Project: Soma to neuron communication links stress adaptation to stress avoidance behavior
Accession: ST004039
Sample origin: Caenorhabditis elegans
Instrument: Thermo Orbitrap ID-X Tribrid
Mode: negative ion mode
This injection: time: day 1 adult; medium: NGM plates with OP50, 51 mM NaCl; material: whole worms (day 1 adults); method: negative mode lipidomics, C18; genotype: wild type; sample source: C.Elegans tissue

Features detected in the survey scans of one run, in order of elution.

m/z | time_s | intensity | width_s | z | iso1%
529.2653 | 169 | 6.0e4 | 23 | - | -
372.2752 | 170 | 2.7e5 | 11 | 1 | 18
324.2543 | 170 | 1.1e5 | 11 | - | -
386.2909 | 170 | 7.6e4 | 11 | - | -
505.2288 | 170 | 6.7e4 | 93 | - | -
487.2909 | 170 | 5.4e4 | 67 | - | -
702.3981 | 170 | 5.4e4 | 23 | - | -
311.1135 | 170 | 5.4e4 | 103 | - | -
536.2989 | 172 | 4.9e5 | 8 | 1 | 23
648.3490 | 172 | 2.4e5 | 11 | - | -
552.3305 | 172 | 1.0e5 | 8 | - | -
799.0084 | 172 | 9.7e4 | 8 | - | -
473.2750 | 172 | 9.0e4 | 17 | - | -
569.3201 | 172 | 6.0e4 | 9 | - | -
332.1430 | 172 | 5.2e4 | 134 | - | -
397.1356 | 173 | 2.0e5 | 11 | - | -
515.1261 | 173 | 1.1e5 | 9 | 1 | 40
361.1325 | 173 | 7.2e4 | 11 | - | -
686.3646 | 173 | 6.6e4 | 17 | - | -
362.1857 | 175 | 2.8e5 | 12 | - | -
487.2550 | 175 | 2.2e5 | 17 | 1 | 23
517.2651 | 175 | 9.3e4 | 53 | - | -
599.2199 | 175 | 7.2e4 | 11 | - | -
516.1574 | 175 | 6.5e4 | 14 | - | -
288.9941 | 175 | 5.7e4 | 33 | - | -
577.2863 | 175 | 5.6e4 | 70 | - | -
573.2912 | 175 | 5.1e4 | 37 | - | -
347.1711 | 176 | 4.4e5 | 12 | 1 | 15
264.1603 | 176 | 2.7e5 | 23 | 1 | 22
603.3387 | 176 | 1.1e5 | 14 | - | -
337.1427 | 176 | 1.0e5 | 12 | - | -
301.1542 | 176 | 8.9e4 | 8 | - | -
555.2788 | 176 | 5.8e4 | 14 | - | -
603.3018 | 176 | 5.2e4 | 29 | - | -
561.2913 | 176 | 5.1e4 | 110 | - | -
423.2023 | 178 | 1.4e5 | 12 | - | -
320.2592 | 178 | 1.1e5 | 9 | - | -
490.2934 | 178 | 1.1e5 | 8 | - | -
366.2645 | 178 | 8.0e4 | 6 | - | -
368.2805 | 178 | 7.4e4 | 9 | - | -
356.2358 | 178 | 6.8e4 | 9 | - | -
958.5280 | 178 | 6.7e4 | 62 | - | -
501.2701 | 178 | 6.6e4 | 126 | - | -
507.2444 | 178 | 6.4e4 | 129 | - | -
752.4347 | 178 | 6.4e4 | 9 | - | -
454.8584 | 179 | 2.3e5 | 12 | - | -
634.3722 | 179 | 1.6e5 | 9 | - | -
462.8480 | 179 | 9.9e4 | 8 | - | -
457.1023 | 179 | 6.5e4 | 11 | - | -
615.3001 | 179 | 5.9e4 | 15 | - | -
398.8323 | 179 | 5.5e4 | 9 | - | -
389.3268 | 181 | 2.0e5 | 11 | - | -
597.2888 | 181 | 2.0e5 | 18 | 1 | 41
492.3090 | 181 | 1.4e5 | 20 | - | -
325.1291 | 181 | 5.2e4 | 70 | - | -
536.2988 | 182 | 1.6e5 | 8 | - | -
804.4450 | 182 | 5.6e4 | 14 | - | -
592.3616 | 182 | 5.2e4 | 11 | - | -
365.2118 | 184 | 3.1e5 | 11 | 1 | 26
484.3637 | 184 | 1.1e5 | 8 | - | -
411.2305 | 184 | 9.9e4 | 8 | - | -
421.2590 | 184 | 9.2e4 | 11 | - | -
417.3007 | 184 | 8.3e4 | 9 | - | -
492.2727 | 185 | 2.3e5 | 8 | 1 | 24
530.2884 | 185 | 1.3e5 | 8 | - | -
333.2433 | 187 | 1.5e5 | 15 | - | -
665.0609 | 187 | 9.4e4 | 9 | - | -
391.2333 | 187 | 5.8e4 | 50 | - | -
373.2592 | 187 | 5.6e4 | 44 | - | -
359.1531 | 188 | 6.2e4 | 6 | - | -
367.0886 | 190 | 2.3e5 | 11 | - | -
350.2463 | 190 | 1.5e5 | 11 | - | -
377.1638 | 190 | 1.4e5 | 9 | - | -
734.4243 | 190 | 8.8e4 | 17 | - | -
437.1477 | 190 | 8.6e4 | 9 | - | -
425.1850 | 190 | 7.8e4 | 12 | - | -
352.2434 | 190 | 5.9e4 | 8 | - | -
441.2489 | 190 | 5.7e4 | 14 | - | -
365.1639 | 192 | 1.2e5 | 11 | - | -
296.2593 | 192 | 8.7e4 | 14 | - | -
457.2440 | 192 | 8.6e4 | 62 | - | -
513.3792 | 192 | 6.6e4 | 11 | - | -
560.2965 | 193 | 3.7e5 | 9 | 1 | 21
406.2958 | 193 | 1.9e5 | 9 | - | -
478.2711 | 193 | 1.7e5 | 9 | - | -
377.2651 | 193 | 1.6e5 | 11 | - | -
360.2751 | 193 | 1.2e5 | 11 | - | -
359.1344 | 193 | 8.2e4 | 103 | - | -
436.3066 | 193 | 7.8e4 | 9 | - | -
642.2994 | 193 | 5.8e4 | 9 | - | -
316.1481 | 193 | 5.7e4 | 100 | - | -
503.2129 | 193 | 5.4e4 | 21 | - | -
309.1706 | 193 | 5.2e4 | 103 | - | -
999.6410 | 195 | 2.3e5 | 6 | 1 | 47
1006.6841 | 195 | 2.0e5 | 8 | 1 | 60
460.3274 | 195 | 9.7e4 | 11 | - | -
492.3091 | 195 | 8.5e4 | 9 | - | -
573.3291 | 195 | 8.0e4 | 14 | - | -
531.2442 | 195 | 7.1e4 | 30 | - | -
473.2025 | 195 | 6.3e4 | 82 | - | -
289.0928 | 195 | 6.2e4 | 46 | - | -
501.3064 | 195 | 5.5e4 | 90 | - | -
427.2333 | 195 | 5.4e4 | 38 | - | -
566.3459 | 196 | 1.5e5 | 9 | - | -
417.1763 | 196 | 1.2e5 | 18 | - | -
390.2858 | 196 | 1.2e5 | 14 | - | -
309.2434 | 196 | 9.6e4 | 52 | - | -
358.1948 | 196 | 7.6e4 | 24 | - | -
517.3014 | 196 | 7.4e4 | 29 | - | -
390.1847 | 196 | 7.1e4 | 33 | - | -
471.2232 | 196 | 6.6e4 | 47 | - | -
271.0822 | 196 | 6.4e4 | 131 | - | -
295.1550 | 196 | 5.5e4 | 8 | - | -
332.1794 | 196 | 5.4e4 | 12 | - | -
586.3992 | 198 | 5.5e5 | 11 | - | -
313.2746 | 198 | 4.8e5 | 21 | 1 | 21
381.1407 | 198 | 3.6e5 | 11 | 1 | 11
411.2748 | 198 | 2.4e5 | 14 | 1 | 26
662.3647 | 198 | 1.8e5 | 12 | - | -
669.4082 | 198 | 1.7e5 | 11 | 1 | 35
513.3685 | 198 | 1.5e5 | 9 | - | -
1108.7531 | 198 | 1.4e5 | 9 | - | -
357.2043 | 198 | 1.3e5 | 12 | - | -
573.3896 | 198 | 1.1e5 | 9 | - | -
388.3063 | 198 | 9.5e4 | 8 | - | -
475.2180 | 198 | 8.2e4 | 116 | - | -
485.2388 | 198 | 6.1e4 | 55 | - | -
301.0927 | 198 | 5.8e4 | 96 | - | -
434.2109 | 198 | 5.8e4 | 26 | - | -
545.2601 | 198 | 5.7e4 | 58 | - | -
427.2696 | 198 | 5.4e4 | 17 | - | -
327.1084 | 198 | 5.2e4 | 26 | - | -
524.2989 | 199 | 1.3e5 | 12 | - | -
489.2697 | 199 | 1.2e5 | 18 | - | -
534.2809 | 199 | 8.0e4 | 6 | - | -
816.4661 | 199 | 6.9e4 | 14 | - | -
992.5337 | 199 | 6.5e4 | 38 | - | -
402.2857 | 201 | 3.8e5 | 11 | 1 | 21
344.2802 | 201 | 3.4e5 | 11 | 1 | 25
342.2646 | 201 | 2.4e5 | 12 | - | -
298.2386 | 201 | 1.3e5 | 15 | - | -
370.2596 | 201 | 7.8e4 | 9 | - | -
318.1638 | 201 | 6.1e4 | 44 | - | -
270.2518 | 201 | 5.4e4 | 11 | - | -
447.0637 | 202 | 1.7e5 | 11 | 1 | 27
339.2536 | 202 | 1.3e5 | 40 | - | -
263.2014 | 205 | 2.7e5 | 12 | - | -
506.3246 | 205 | 2.2e5 | 17 | - | -
678.3980 | 207 | 3.3e5 | 12 | 1 | 30
560.2966 | 207 | 2.5e5 | 8 | - | -
760.4393 | 207 | 7.2e4 | 8 | - | -
397.2591 | 207 | 5.6e4 | 26 | - | -
588.2917 | 208 | 1.2e5 | 6 | - | -
693.0921 | 208 | 8.4e4 | 6 | - | -
461.3117 | 208 | 8.2e4 | 18 | - | -
403.2697 | 208 | 7.3e4 | 26 | - | -
483.3322 | 208 | 7.3e4 | 33 | - | -
427.1969 | 208 | 7.3e4 | 47 | - | -
381.3006 | 208 | 7.1e4 | 27 | - | -
355.2486 | 208 | 6.8e4 | 17 | - | -
315.2539 | 208 | 6.2e4 | 43 | - | -
541.4106 | 208 | 5.6e4 | 35 | - | -
925.5262 | 208 | 5.3e4 | 11 | - | -
561.3372 | 210 | 4.1e5 | 8 | 1 | 33
575.0929 | 210 | 2.2e5 | 12 | 1 | 49
256.1997 | 210 | 1.2e5 | 17 | - | -
664.3827 | 210 | 1.0e5 | 17 | - | -
961.5474 | 210 | 8.5e4 | 30 | - | -
704.4131 | 210 | 8.3e4 | 8 | - | -
523.3999 | 210 | 7.0e4 | 6 | - | -
339.1809 | 210 | 6.5e4 | 27 | - | -
367.2486 | 210 | 6.2e4 | 50 | - | -
471.3323 | 210 | 5.7e4 | 26 | - | -
432.2317 | 210 | 5.1e4 | 102 | - | -
606.3774 | 211 | 4.2e5 | 6 | - | -
319.2276 | 211 | 2.4e5 | 6 | - | -
285.2069 | 211 | 2.3e5 | 32 | - | -
285.2435 | 211 | 2.2e5 | 17 | - | -
513.1283 | 211 | 2.2e5 | 8 | - | -
621.3583 | 211 | 2.2e5 | 6 | - | -
435.1511 | 211 | 2.2e5 | 18 | - | -
355.2849 | 211 | 2.0e5 | 40 | - | -
387.2748 | 211 | 1.9e5 | 15 | - | -
624.3318 | 211 | 1.5e5 | 9 | - | -
335.2590 | 211 | 1.4e5 | 14 | - | -
341.2329 | 211 | 1.3e5 | 140 | - | -
445.2075 | 211 | 1.0e5 | 137 | - | -
341.3059 | 211 | 9.6e4 | 6 | - | -
951.5420 | 211 | 8.7e4 | 14 | - | -
439.3058 | 211 | 8.0e4 | 14 | - | -
933.5314 | 211 | 7.5e4 | 9 | - | -
774.4552 | 211 | 7.4e4 | 6 | - | -
339.1445 | 211 | 7.3e4 | 135 | - | -
499.3272 | 211 | 6.8e4 | 14 | - | -
371.2435 | 211 | 6.4e4 | 18 | - | -
412.3510 | 211 | 5.8e4 | 12 | - | -
495.3688 | 211 | 5.4e4 | 9 | - | -
447.3111 | 213 | 1.7e5 | 18 | - | -
439.3788 | 213 | 1.6e5 | 38 | - | -
730.4296 | 213 | 1.5e5 | 18 | 1 | 48
